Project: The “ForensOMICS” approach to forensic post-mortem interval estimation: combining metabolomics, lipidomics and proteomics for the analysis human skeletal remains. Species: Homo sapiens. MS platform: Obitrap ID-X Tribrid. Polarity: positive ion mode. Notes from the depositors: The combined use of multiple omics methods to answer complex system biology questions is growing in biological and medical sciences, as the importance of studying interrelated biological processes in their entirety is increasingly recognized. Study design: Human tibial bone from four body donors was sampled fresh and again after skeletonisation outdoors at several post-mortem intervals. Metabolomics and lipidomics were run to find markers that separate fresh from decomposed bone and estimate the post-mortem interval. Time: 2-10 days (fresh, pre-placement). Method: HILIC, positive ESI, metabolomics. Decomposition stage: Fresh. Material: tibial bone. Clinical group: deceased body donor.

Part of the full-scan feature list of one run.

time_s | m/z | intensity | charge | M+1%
174 | 712.5064 | 2.2e5 | - | -
174 | 799.5557 | 2.2e5 | 1 | 56
174 | 682.9970 | 2.2e5 | - | -
174 | 558.4156 | 2.1e5 | - | -
174 | 727.0235 | 1.9e5 | - | -
174 | 607.0927 | 1.9e5 | - | -
174 | 857.5968 | 1.8e5 | - | -
174 | 526.4299 | 1.8e5 | - | -
174 | 580.4281 | 1.8e5 | - | -
174 | 788.6075 | 1.8e5 | - | -
174 | 607.7621 | 1.6e5 | - | -
174 | 832.6333 | 1.6e5 | - | -
174 | 596.5079 | 1.6e5 | - | -
174 | 817.6420 | 1.5e5 | - | -
174 | 199.0707 | 1.5e5 | - | -
174 | 172.0963 | 1.5e5 | - | -
174 | 861.6684 | 1.5e5 | - | -
174 | 549.0610 | 1.5e5 | - | -
174 | 901.6238 | 1.5e5 | 1 | 47
174 | 821.5688 | 1.4e5 | - | -
174 | 349.1833 | 1.4e5 | - | -
174 | 616.9581 | 1.3e5 | - | -
174 | 705.0103 | 1.3e5 | - | -
174 | 114.0545 | 1.3e5 | - | -
174 | 778.5451 | 1.3e5 | - | -
174 | 570.4560 | 1.3e5 | - | -
174 | 471.7949 | 1.3e5 | - | -
174 | 438.3781 | 1.3e5 | - | -
174 | 546.6744 | 1.3e5 | - | -
174 | 276.1546 | 1.2e5 | - | -
174 | 342.2116 | 1.2e5 | - | -
174 | 445.7891 | 1.2e5 | - | -
174 | 305.1563 | 1.2e5 | - | -
174 | 142.0494 | 1.1e5 | - | -
174 | 502.6491 | 1.1e5 | - | -
174 | 184.1075 | 1.1e5 | - | -
174 | 248.1023 | 1.0e5 | - | -
174 | 594.9447 | 1.0e5 | - | -
174 | 651.1197 | 1.0e5 | - | -
174 | 612.5030 | 9.7e4 | - | -
174 | 773.6157 | 9.5e4 | - | -
174 | 888.1101 | 9.3e4 | - | -
174 | 666.4674 | 9.2e4 | - | -
174 | 471.2919 | 9.1e4 | - | -
174 | 866.0973 | 8.8e4 | - | -
174 | 512.4144 | 8.5e4 | - | -
174 | 174.1119 | 8.4e4 | - | -
174 | 269.0526 | 8.4e4 | - | -
174 | 480.4251 | 8.3e4 | - | -
174 | 393.2095 | 8.3e4 | - | -
174 | 517.3252 | 8.2e4 | - | -
174 | 310.2004 | 8.0e4 | - | -
174 | 598.0842 | 7.9e4 | - | -
174 | 205.0966 | 7.9e4 | - | -
174 | 437.2350 | 7.7e4 | - | -
174 | 149.0228 | 7.4e4 | - | -
174 | 184.9850 | 6.9e4 | - | -
174 | 469.8615 | 6.7e4 | - | -
174 | 125.0705 | 6.6e4 | - | -
174 | 804.4876 | 6.6e4 | - | -
174 | 332.3303 | 6.3e4 | - | -
174 | 492.8157 | 6.0e4 | - | -
174 | 345.2311 | 5.9e4 | - | -
174 | 892.5395 | 5.7e4 | - | -
174 | 965.7147 | 5.6e4 | - | -
174 | 171.0758 | 5.6e4 | - | -
174 | 624.9555 | 5.6e4 | - | -
174 | 296.1592 | 5.4e4 | - | -
174 | 377.3262 | 5.4e4 | - | -
174 | 312.1547 | 5.4e4 | - | -
174 | 543.3395 | 5.2e4 | - | -
174 | 495.8132 | 4.9e4 | - | -
174 | 130.0858 | 5.8e4 | - | -
175 | 220.1799 | 5.4e4 | - | -
175 | 173.4604 | 2.2e5 | - | -
175 | 327.2268 | 1.7e5 | 1 | 27
175 | 282.2783 | 7.7e4 | - | -
175 | 207.0870 | 5.8e4 | - | -
176 | 300.2888 | 1.3e5 | - | -
176 | 612.0548 | 2.1e5 | - | -
176 | 865.0395 | 1.1e5 | - | -
176 | 139.1225 | 9.2e4 | - | -
176 | 110.0596 | 4.9e4 | - | -
177 | 907.5608 | 3.7e5 | 2 | 87
177 | 420.3062 | 1.9e5 | - | -
177 | 286.1752 | 1.3e5 | - | -
177 | 453.7844 | 1.1e5 | - | -
177 | 612.3893 | 1.0e5 | - | -
177 | 206.1645 | 9.3e4 | - | -
177 | 350.1681 | 9.2e4 | - | -
177 | 328.1857 | 6.9e4 | - | -
177 | 293.1579 | 5.6e4 | - | -
177 | 612.4250 | 5.1e4 | - | -
177 | 668.9819 | 5.0e4 | - | -
177 | 602.9420 | 5.0e4 | - | -
177 | 423.7761 | 4.8e4 | - | -
178 | 344.2424 | 3.3e5 | 1 | 21
178 | 155.0810 | 2.5e5 | - | -
178 | 308.1208 | 1.2e5 | - | -
178 | 324.1521 | 7.1e4 | - | -
178 | 308.2211 | 4.8e4 | - | -
178 | 929.5740 | 3.1e5 | 2 | 80
178 | 160.0963 | 3.0e5 | - | -
178 | 365.1427 | 2.0e5 | - | -
178 | 343.1606 | 1.7e5 | - | -
178 | 286.1389 | 1.6e5 | - | -
178 | 143.1174 | 1.3e5 | - | -
178 | 401.2138 | 1.1e5 | - | -
178 | 254.1127 | 1.0e5 | - | -
178 | 407.3109 | 1.0e5 | - | -
178 | 194.1170 | 9.5e4 | - | -
178 | 344.1922 | 9.4e4 | - | -
178 | 227.1859 | 8.6e4 | - | -
178 | 410.7873 | 7.8e4 | - | -
178 | 388.2186 | 7.7e4 | - | -
178 | 322.1367 | 7.4e4 | - | -
178 | 302.1702 | 6.9e4 | - | -
178 | 578.3681 | 6.8e4 | - | -
178 | 171.1122 | 6.1e4 | - | -
178 | 454.2289 | 5.5e4 | - | -
179 | 494.8107 | 2.6e5 | - | -
179 | 242.1743 | 1.1e5 | - | -
179 | 308.1573 | 7.5e4 | - | -
179 | 655.0781 | 3.1e5 | 3 | 134
179 | 951.5875 | 1.8e5 | 2 | 95
179 | 300.1545 | 9.1e4 | - | -
179 | 844.0829 | 9.0e4 | - | -
179 | 371.2399 | 8.1e4 | - | -
179 | 296.1344 | 7.9e4 | - | -
179 | 996.1151 | 7.2e4 | - | -
179 | 324.1156 | 6.8e4 | - | -
179 | 287.1705 | 6.5e4 | - | -
179 | 149.0957 | 6.1e4 | - | -
179 | 290.2067 | 5.4e4 | - | -
179 | 209.1279 | 5.0e4 | - | -
180 | 214.1180 | 2.4e5 | - | -
180 | 669.7535 | 1.8e5 | 3 | 102
180 | 257.1488 | 1.3e5 | - | -
180 | 279.1308 | 6.0e4 | - | -
180 | 256.1284 | 5.5e4 | - | -
180 | 343.1370 | 5.4e4 | - | -
180 | 197.1278 | 3.4e5 | - | -
180 | 242.1492 | 3.0e5 | - | -
180 | 264.1311 | 7.7e4 | - | -
180 | 143.0810 | 7.4e4 | - | -
180 | 274.2004 | 6.9e4 | - | -
180 | 483.2917 | 6.8e4 | - | -
180 | 245.2215 | 5.5e4 | - | -
180 | 160.1327 | 4.9e4 | - | -
181 | 225.1226 | 3.7e5 | 1 | 10
181 | 684.4284 | 1.3e5 | 3 | 128
181 | 299.1705 | 1.2e5 | - | -
181 | 973.6004 | 9.5e4 | 2 | 112
181 | 406.2056 | 8.0e4 | - | -
181 | 321.1530 | 7.7e4 | - | -
181 | 418.2642 | 6.3e4 | - | -
181 | 166.0969 | 5.7e4 | - | -
181 | 373.2078 | 5.5e4 | - | -
181 | 304.1282 | 5.0e4 | - | -
182 | 146.0936 | 6.9e4 | - | -
182 | 699.7726 | 6.7e4 | - | -
182 | 518.0805 | 5.6e4 | - | -
183 | 703.5727 | 1.3e5 | 1 | 47
183 | 323.1316 | 6.5e4 | - | -
183 | 425.3108 | 5.4e4 | - | -
183 | 131.1174 | 4.8e4 | - | -
184 | 156.1126 | 2.2e5 | - | -
184 | 286.2004 | 1.1e5 | - | -
184 | 116.0702 | 9.1e4 | - | -
184 | 398.3120 | 4.9e4 | - | -
184 | 563.4012 | 2.3e5 | - | -
184 | 420.2212 | 1.8e5 | 1 | 25
184 | 398.2392 | 1.3e5 | - | -
184 | 858.5995 | 1.2e5 | - | -
184 | 843.5811 | 1.1e5 | - | -
184 | 383.2400 | 1.1e5 | - | -
184 | 243.1695 | 1.0e5 | - | -
184 | 656.5290 | 9.8e4 | - | -
184 | 690.9941 | 9.6e4 | - | -
184 | 449.2000 | 9.2e4 | - | -
184 | 651.4543 | 8.8e4 | - | -
184 | 708.5095 | 8.6e4 | - | -
184 | 833.6367 | 8.2e4 | - | -
184 | 384.2236 | 8.2e4 | - | -
184 | 395.1911 | 8.2e4 | - | -
184 | 598.0838 | 8.1e4 | - | -
184 | 701.5581 | 7.6e4 | - | -
184 | 866.0959 | 7.5e4 | - | -
184 | 496.4199 | 7.4e4 | - | -
184 | 789.6112 | 7.4e4 | - | -
184 | 822.5713 | 6.9e4 | - | -
184 | 217.1539 | 6.7e4 | - | -
184 | 713.7795 | 6.7e4 | 3 | 74
184 | 264.0945 | 6.4e4 | - | -
184 | 301.1496 | 6.3e4 | - | -
184 | 332.3301 | 6.2e4 | - | -
184 | 540.0937 | 6.1e4 | - | -
184 | 837.0880 | 5.9e4 | - | -
184 | 729.5900 | 5.7e4 | - | -
184 | 685.5637 | 5.4e4 | - | -
184 | 367.1599 | 5.3e4 | - | -
184 | 646.9684 | 5.2e4 | - | -
184 | 848.5131 | 5.2e4 | - | -
184 | 327.3805 | 5.1e4 | - | -
185 | 394.2055 | 1.4e5 | - | -
185 | 472.2755 | 8.0e4 | - | -
186 | 154.0970 | 3.6e5 | - | -
186 | 300.1544 | 3.0e5 | - | -
186 | 127.1225 | 2.3e5 | - | -
186 | 427.2179 | 2.1e5 | - | -
186 | 211.1071 | 2.0e5 | - | -
186 | 136.1116 | 2.0e5 | - | -
186 | 666.3888 | 1.6e5 | 1 | 34
186 | 230.1743 | 1.5e5 | - | -
186 | 173.4606 | 1.5e5 | - | -
186 | 421.2054 | 1.5e5 | - | -
186 | 355.1969 | 1.4e5 | - | -
186 | 313.1857 | 1.3e5 | - | -
186 | 367.1972 | 1.3e5 | - | -
186 | 140.0701 | 1.2e5 | - | -
186 | 449.2387 | 1.2e5 | - | -
186 | 229.1903 | 1.1e5 | - | -
186 | 710.4148 | 1.1e5 | 1 | 29
186 | 313.1497 | 1.1e5 | - | -
186 | 245.1488 | 1.1e5 | - | -
186 | 372.2236 | 1.0e5 | - | -
186 | 902.1238 | 9.3e4 | - | -
186 | 112.0753 | 9.2e4 | - | -
186 | 339.2020 | 8.8e4 | - | -
186 | 408.2510 | 8.3e4 | - | -
186 | 269.1124 | 8.3e4 | - | -
186 | 310.1368 | 8.1e4 | - | -
186 | 199.1071 | 8.0e4 | - | -
186 | 157.0967 | 7.7e4 | - | -
186 | 335.1316 | 7.7e4 | - | -
186 | 288.1546 | 7.4e4 | - | -
186 | 423.1845 | 7.2e4 | - | -
186 | 158.0807 | 6.8e4 | - | -
186 | 312.1545 | 6.0e4 | - | -
186 | 357.2122 | 5.7e4 | - | -
186 | 258.1441 | 5.3e4 | - | -
186 | 381.2128 | 5.2e4 | - | -
186 | 155.0810 | 5.1e4 | - | -
186 | 322.1375 | 5.0e4 | - | -
186 | 749.3667 | 3.2e5 | 1 | 39
186 | 399.2232 | 2.4e5 | - | -
186 | 622.3625 | 2.2e5 | 1 | 39
186 | 771.3488 | 1.8e5 | 1 | 32
186 | 529.2231 | 1.6e5 | 1 | 22
186 | 335.1682 | 1.6e5 | - | -
186 | 281.0890 | 1.1e5 | - | -
186 | 699.1041 | 6.2e4 | - | -
186 | 274.1543 | 5.0e4 | - | -
187 | 991.4931 | 1.1e5 | 1 | 59
187 | 727.3851 | 8.8e4 | - | -
187 | 484.2755 | 6.9e4 | - | -
187 | 273.0837 | 6.8e4 | - | -
187 | 197.1278 | 3.1e5 | - | -
187 | 578.3366 | 3.0e5 | 1 | 28
187 | 270.1440 | 2.3e5 | - | -
187 | 153.0654 | 1.8e5 | - | -
187 | 296.1596 | 1.6e5 | - | -
187 | 523.2150 | 1.6e5 | - | -
187 | 309.1526 | 1.5e5 | - | -
187 | 444.2809 | 8.1e4 | - | -
187 | 132.1014 | 7.6e4 | - | -
187 | 268.1647 | 7.4e4 | - | -
187 | 754.4407 | 7.2e4 | - | -
187 | 328.1857 | 6.6e4 | - | -
187 | 567.1742 | 5.6e4 | - | -
188 | 284.1232 | 1.6e5 | - | -
188 | 401.2025 | 1.5e5 | - | -
188 | 192.1377 | 1.4e5 | - | -
188 | 530.3169 | 9.4e4 | - | -
188 | 110.0596 | 8.2e4 | - | -
188 | 306.1051 | 6.3e4 | - | -
188 | 273.1550 | 6.2e4 | - | -
188 | 284.1597 | 6.0e4 | - | -
188 | 251.1016 | 5.3e4 | - | -
189 | 224.1000 | 3.1e5 | - | -
189 | 184.1074 | 1.2e5 | - | -
189 | 185.0915 | 1.1e5 | - | -
189 | 287.0970 | 6.7e4 | - | -
189 | 201.9751 | 6.5e4 | - | -
189 | 287.1706 | 5.8e4 | - | -
189 | 247.1756 | 5.7e4 | - | -
189 | 181.0578 | 3.3e5 | - | -
189 | 299.1705 | 2.1e5 | 1 | 14
189 | 204.1337 | 2.0e5 | - | -
189 | 314.1701 | 1.9e5 | - | -
189 | 292.2110 | 1.5e5 | - | -
189 | 115.0862 | 1.3e5 | - | -
189 | 359.2283 | 1.1e5 | - | -
189 | 336.1522 | 1.1e5 | - | -
189 | 419.3151 | 9.5e4 | - | -
189 | 464.3724 | 9.3e4 | - | -
189 | 452.2772 | 9.2e4 | - | -
189 | 269.1237 | 8.7e4 | - | -
189 | 202.1180 | 7.4e4 | - | -
189 | 211.1435 | 7.0e4 | - | -
189 | 411.2961 | 6.8e4 | - | -
189 | 393.3110 | 6.7e4 | - | -
189 | 125.1069 | 5.9e4 | - | -
189 | 100.0753 | 5.6e4 | - | -
190 | 302.1338 | 2.1e5 | - | -
190 | 350.0928 | 7.3e4 | - | -
190 | 240.1335 | 7.1e4 | - | -
190 | 183.1123 | 7.1e4 | - | -
190 | 383.2286 | 6.6e4 | - | -
190 | 239.1383 | 5.6e4 | - | -
190 | 122.0960 | 1.0e5 | - | -
191 | 430.2642 | 1.5e5 | 1 | 20
191 | 324.1158 | 1.3e5 | - | -
191 | 347.1920 | 1.2e5 | - | -
191 | 474.2899 | 1.1e5 | 2 | 42
191 | 213.1703 | 6.7e4 | - | -
191 | 130.1335 | 6.4e4 | - | -
191 | 655.0779 | 5.1e4 | - | -
191 | 385.2075 | 1.6e5 | - | -
191 | 128.0702 | 1.1e5 | - | -
191 | 127.0498 | 8.9e4 | - | -
191 | 496.3032 | 8.4e4 | 2 | 48
191 | 518.3158 | 7.9e4 | 2 | 56
191 | 519.0412 | 6.6e4 | - | -
191 | 540.3291 | 6.1e4 | - | -
191 | 178.1222 | 5.4e4 | - | -
193 | 386.2384 | 1.5e5 | - | -
193 | 407.1891 | 1.3e5 | - | -
193 | 328.1495 | 7.7e4 | - | -
194 | 169.0327 | 1.0e5 | - | -
194 | 651.4546 | 6.2e4 | - | -
194 | 245.1852 | 5.6e4 | - | -
194 | 295.1756 | 5.3e4 | - | -
194 | 432.1523 | 5.1e4 | - | -
194 | 363.1622 | 1.9e5 | - | -
194 | 270.2168 | 1.8e5 | - | -
194 | 227.2112 | 9.1e4 | - | -
194 | 128.1430 | 7.0e4 | - | -
195 | 352.2314 | 2.7e5 | - | -
195 | 341.1803 | 2.5e5 | - | -
195 | 265.1152 | 1.3e5 | - | -
195 | 153.0654 | 1.1e5 | - | -
195 | 112.0753 | 5.0e4 | - | -
196 | 250.1155 | 3.1e5 | - | -
196 | 228.1336 | 2.8e5 | - | -
196 | 229.1540 | 2.7e5 | - | -
196 | 211.1072 | 2.6e5 | 1 | 9
196 | 252.0738 | 1.5e5 | - | -
196 | 564.2651 | 1.4e5 | 1 | 20
196 | 196.1075 | 1.3e5 | - | -
196 | 140.0702 | 1.1e5 | - | -
196 | 115.1226 | 9.7e4 | - | -
196 | 160.0964 | 8.3e4 | - | -
196 | 272.1710 | 7.6e4 | - | -
196 | 866.0959 | 7.5e4 | - | -
196 | 665.7954 | 7.3e4 | - | -
196 | 543.3392 | 5.7e4 | - | -
196 | 286.1866 | 5.5e4 | - | -
196 | 628.3818 | 5.3e4 | - | -
196 | 408.3680 | 5.3e4 | - | -
196 | 613.3538 | 4.9e4 | - | -
197 | 259.1758 | 3.0e5 | - | -
197 | 449.2113 | 2.4e5 | - | -
197 | 316.1495 | 1.5e5 | - | -
197 | 338.1314 | 1.3e5 | - | -
197 | 342.2117 | 2.1e5 | 1 | 14
197 | 178.1334 | 9.4e4 | - | -
197 | 436.1797 | 7.1e4 | - | -
197 | 414.1980 | 6.8e4 | - | -
197 | 308.1573 | 6.2e4 | - | -
197 | 366.1657 | 5.4e4 | - | -
197 | 355.2073 | 5.1e4 | - | -
199 | 306.1440 | 5.1e4 | - | -
199 | 202.1796 | 5.4e4 | - | -
200 | 298.1852 | 2.7e5 | 1 | 14
200 | 321.1525 | 9.0e4 | - | -
200 | 299.1706 | 8.0e4 | - | -
200 | 453.7843 | 5.8e4 | - | -
200 | 157.0967 | 5.1e4 | - | -
201 | 253.1275 | 3.5e5 | 1 | 10
201 | 397.2804 | 9.4e4 | - | -
201 | 240.2315 | 8.5e4 | - | -
201 | 282.1438 | 5.2e4 | - | -
201 | 924.1380 | 5.1e4 | - | -
201 | 534.3862 | 7.4e4 | - | -
202 | 156.1127 | 1.0e5 | - | -
202 | 483.3756 | 1.5e5 | - | -
202 | 142.1222 | 9.3e4 | - | -
202 | 554.3922 | 6.8e4 | - | -
202 | 757.0342 | 6.3e4 | - | -
202 | 923.6359 | 6.2e4 | 1 | 76
203 | 397.2076 | 9.0e4 | - | -
203 | 651.1199 | 5.4e4 | - | -
203 | 254.1591 | 1.2e5 | - | -
203 | 455.2608 | 7.5e4 | - | -
204 | 102.1273 | 1.6e5 | - | -
204 | 651.7885 | 4.8e4 | - | -
205 | 209.1013 | 1.2e5 | - | -
205 | 228.1335 | 1.9e5 | - | -
205 | 137.1068 | 7.8e4 | - | -
